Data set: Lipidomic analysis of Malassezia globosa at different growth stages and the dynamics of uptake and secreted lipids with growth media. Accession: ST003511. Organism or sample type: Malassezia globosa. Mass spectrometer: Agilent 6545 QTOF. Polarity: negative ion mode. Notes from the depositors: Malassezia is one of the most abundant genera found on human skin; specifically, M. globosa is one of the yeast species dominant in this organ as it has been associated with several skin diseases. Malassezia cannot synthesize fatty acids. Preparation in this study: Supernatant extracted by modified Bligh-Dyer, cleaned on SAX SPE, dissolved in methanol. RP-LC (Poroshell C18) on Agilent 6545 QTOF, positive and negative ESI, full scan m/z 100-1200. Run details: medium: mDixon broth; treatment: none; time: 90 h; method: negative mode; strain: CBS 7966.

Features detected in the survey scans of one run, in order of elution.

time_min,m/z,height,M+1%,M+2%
21.36,371.067,1.0e3,-,-
21.36,240.060,1.0e3,-,-
21.36,231.011,9.4e2,-,-
21.36,289.058,8.4e2,-,-
21.37,456.303,1.9e3,-,-
21.37,115.001,1.3e3,-,-
21.37,114.006,9.7e2,-,-
21.37,429.303,9.6e2,-,-
21.37,274.060,9.6e2,-,-
21.37,431.300,9.3e2,-,-
21.37,1036.995,8.8e2,-,-
21.38,415.323,1.7e3,-,-
21.38,105.017,1.5e3,-,-
21.38,191.000,1.3e3,-,-
21.39,113.003,1.4e3,-,-
21.39,201.055,1.0e3,-,-
21.39,475.311,9.0e2,-,-
21.39,129.003,9.0e2,-,-
21.39,161.005,9.7e2,-,-
21.40,472.317,1.8e3,-,-
21.40,145.049,1.4e3,-,-
21.40,487.357,9.4e2,-,-
21.42,415.324,1.4e3,-,-
21.43,246.066,8.8e2,-,-
21.44,203.000,1.3e3,-,-
21.44,104.001,9.1e2,-,-
21.45,1176.782,1.1e3,-,-
21.47,248.973,9.1e2,-,-
21.47,559.328,8.8e2,54,-
21.48,109.041,8.9e2,-,-
21.49,128.999,1.2e3,-,-
21.49,205.053,9.8e2,-,-
21.49,593.132,8.6e2,-,-
21.54,542.319,1.1e3,-,-
21.55,428.308,8.8e2,-,-
21.56,415.321,1.8e3,-,-
21.57,235.023,9.9e2,-,-
21.57,248.971,9.0e2,-,-
21.57,713.623,8.9e2,56,-
21.57,219.028,9.3e2,-,-
